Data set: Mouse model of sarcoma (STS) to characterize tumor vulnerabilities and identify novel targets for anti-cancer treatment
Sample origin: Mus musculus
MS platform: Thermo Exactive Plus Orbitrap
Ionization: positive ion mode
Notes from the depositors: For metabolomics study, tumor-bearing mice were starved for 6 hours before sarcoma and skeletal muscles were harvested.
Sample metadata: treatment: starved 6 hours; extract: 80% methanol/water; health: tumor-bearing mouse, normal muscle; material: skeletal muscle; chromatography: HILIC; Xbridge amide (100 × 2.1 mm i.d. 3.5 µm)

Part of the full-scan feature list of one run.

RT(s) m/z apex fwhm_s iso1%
416 144.066 2.0e4 15 -
416 337.143 2.0e4 34 -
416 375.099 1.9e4 12 -
418 205.048 6.5e4 9 -
418 99.092 4.7e4 36 -
418 154.044 4.2e4 21 -
418 127.098 4.0e4 16 -
418 200.128 3.7e4 11 -
418 236.125 3.6e4 19 -
418 152.071 2.5e4 9 -
418 113.060 2.4e4 15 -
418 162.076 2.3e4 11 -
418 192.040 2.1e4 25 -
418 432.238 2.1e4 17 -
418 319.155 2.1e4 19 -
418 148.097 2.0e4 9 -
418 255.119 1.9e4 20 -
418 342.170 1.9e4 19 -
418 172.094 1.9e4 7 -
419 83.086 4.1e5 7 6
419 101.071 2.8e5 82 -
419 116.986 2.8e5 24 -
419 152.047 1.2e5 29 -
419 84.081 1.1e5 21 -
419 214.093 8.3e4 21 -
419 232.103 6.8e4 20 -
419 102.128 6.0e4 9 -
419 175.002 6.0e4 19 -
419 142.086 5.9e4 23 -
419 229.086 5.2e4 19 -
419 175.119 4.9e4 20 -
419 137.059 4.0e4 29 -
419 115.050 3.0e4 9 -
419 236.075 2.7e4 12 -
419 252.102 2.3e4 16 -
419 136.048 2.1e4 11 -
419 99.531 2.0e4 39 -
419 145.134 1.9e4 15 -
420 184.064 2.7e5 11 6
420 230.070 1.5e5 21 -
420 141.066 1.1e5 15 -
420 236.150 9.5e4 19 -
420 131.118 5.5e4 19 -
420 119.019 4.9e4 15 -
420 155.043 4.8e4 7 -
420 183.044 4.2e4 12 -
420 133.061 4.1e4 7 -
420 219.134 3.6e4 12 -
420 206.046 2.8e4 8 -
420 146.093 2.7e4 8 -
420 252.145 2.3e4 15 -
420 85.076 2.2e4 20 -
420 179.093 2.1e4 25 -
420 301.143 2.1e4 9 -
420 161.046 2.1e4 12 -
420 142.134 1.9e4 11 -
422 262.069 3.7e5 7 9
422 203.053 1.7e5 16 -
422 588.111 1.7e5 17 17
422 116.107 9.0e4 8 -
422 130.159 4.7e4 34 -
422 150.078 4.7e4 7 -
422 267.049 4.3e4 5 -
422 219.027 4.0e4 15 -
422 98.071 3.9e4 8 -
422 100.024 3.4e4 16 -
422 376.223 3.1e4 9 -
422 240.109 2.7e4 9 -
422 208.134 2.5e4 18 -
422 222.113 2.4e4 16 -
422 162.113 2.1e4 25 -
422 103.032 1.9e4 7 -
422 192.102 1.8e4 5 -
422 212.103 1.8e4 17 -
423 206.103 1.2e5 11 -
423 363.174 9.9e4 4 -
423 170.048 7.8e4 12 -
423 180.979 5.6e4 17 -
423 85.028 5.0e4 5 -
423 221.092 2.9e4 5 -
423 94.045 2.4e4 26 -
423 90.526 2.3e4 25 -
423 392.247 2.1e4 21 -
423 127.016 1.9e4 13 -
424 118.078 1.3e5 8 -
426 158.129 1.5e5 7 -
426 82.014 9.0e4 12 -
426 240.121 6.5e4 8 -
426 194.022 4.9e4 7 -
426 161.030 3.8e4 8 -
426 183.062 3.4e4 23 -
426 158.997 3.3e4 9 -
426 128.071 3.3e4 33 -
426 319.100 2.2e4 7 -
427 335.218 3.6e5 7 20
427 261.181 3.4e5 7 16
427 125.025 2.2e5 13 -
427 216.055 2.1e5 8 -
427 283.163 2.1e5 5 -
427 200.077 1.3e5 8 -
427 102.055 1.1e5 11 -
427 248.027 9.7e4 8 -
427 274.092 9.4e4 12 -
427 232.049 8.6e4 8 -
427 102.103 6.1e4 7 -
427 229.032 5.0e4 7 -
427 184.046 4.7e4 10 -
427 151.058 4.4e4 7 -
427 182.058 4.4e4 5 -
427 213.055 4.3e4 7 -
427 247.177 4.2e4 7 -
427 311.197 4.0e4 5 -
427 236.163 4.0e4 5 -
427 178.123 3.8e4 27 -
427 258.144 3.8e4 7 -
427 564.426 3.6e4 7 -
427 189.123 3.5e4 12 -
427 206.016 3.0e4 7 -
427 174.044 2.8e4 5 -
427 172.040 2.6e4 5 -
427 188.005 2.5e4 8 -
427 399.769 2.3e4 7 -
428 181.029 3.6e5 20 -
428 143.036 2.0e5 24 -
428 101.008 1.2e5 18 -
428 102.968 7.4e4 17 -
428 87.026 5.9e4 10 -
428 123.040 5.6e4 17 -
428 177.135 3.9e4 9 -
428 112.978 3.6e4 22 -
428 157.975 3.3e4 5 -
428 176.140 2.8e4 9 -
428 96.079 2.4e4 9 -
428 199.002 2.1e4 21 -
428 90.091 2.1e4 29 -
428 147.113 2.0e4 29 -
429 82.998 1.1e5 15 -
429 195.121 7.4e4 28 -
429 141.139 6.1e4 16 -
429 322.107 4.3e4 7 -
429 203.139 3.1e4 6 -
429 177.007 3.0e4 20 -
429 200.023 2.8e4 13 -
429 103.006 2.3e4 5 -
429 249.156 2.0e4 8 -
429 84.995 2.0e4 5 -
431 178.087 1.6e5 5 -
431 223.006 1.2e5 6 -
431 236.149 6.2e4 7 -
431 246.134 5.7e4 5 -
431 90.055 4.8e4 22 -
431 125.107 4.7e4 20 -
431 130.050 2.3e4 5 -
432 132.077 1.2e5 14 -
432 191.016 1.2e5 5 -
432 242.114 1.2e5 10 -
432 190.019 8.9e4 5 -
432 229.155 7.6e4 38 -
433 273.006 3.6e5 14 -
433 186.112 2.1e5 5 -
433 162.076 1.6e5 8 -
433 160.076 1.6e5 5 -
433 153.033 1.2e5 3 -
433 293.059 1.2e5 5 -
433 275.073 1.0e5 5 -
433 648.063 9.3e4 9 -
433 84.044 5.0e4 11 -
433 198.098 4.6e4 8 -
434 447.347 2.7e5 10 44
434 885.125 2.2e5 6 -
434 574.560 2.2e5 8 -
434 255.028 2.1e5 8 -
434 395.526 2.0e5 9 -
434 637.070 1.7e5 8 53
434 457.532 1.6e5 6 -
434 539.022 1.4e5 7 -
434 220.082 7.1e4 8 -
434 400.029 4.9e4 7 -
435 635.593 4.5e5 8 45
435 564.572 3.8e5 8 29
435 505.057 3.5e5 8 -
435 158.154 3.5e5 7 -
435 273.019 3.0e5 10 -
435 582.548 2.1e5 9 43
435 97.345 1.9e5 6 -
435 83.454 1.9e5 7 -
435 129.014 1.8e5 9 -
435 509.580 1.7e5 8 29
435 699.577 1.6e5 9 63
435 643.108 1.6e5 6 -
435 76.509 1.6e5 5 -
435 707.563 1.5e5 6 39
435 572.088 1.4e5 9 40
435 271.008 1.3e5 9 -
435 170.071 1.3e5 105 -
435 763.082 1.3e5 7 -
435 565.074 6.6e4 7 -
435 270.511 6.6e4 9 -
435 90.400 6.1e4 6 -
435 414.566 6.1e4 6 -
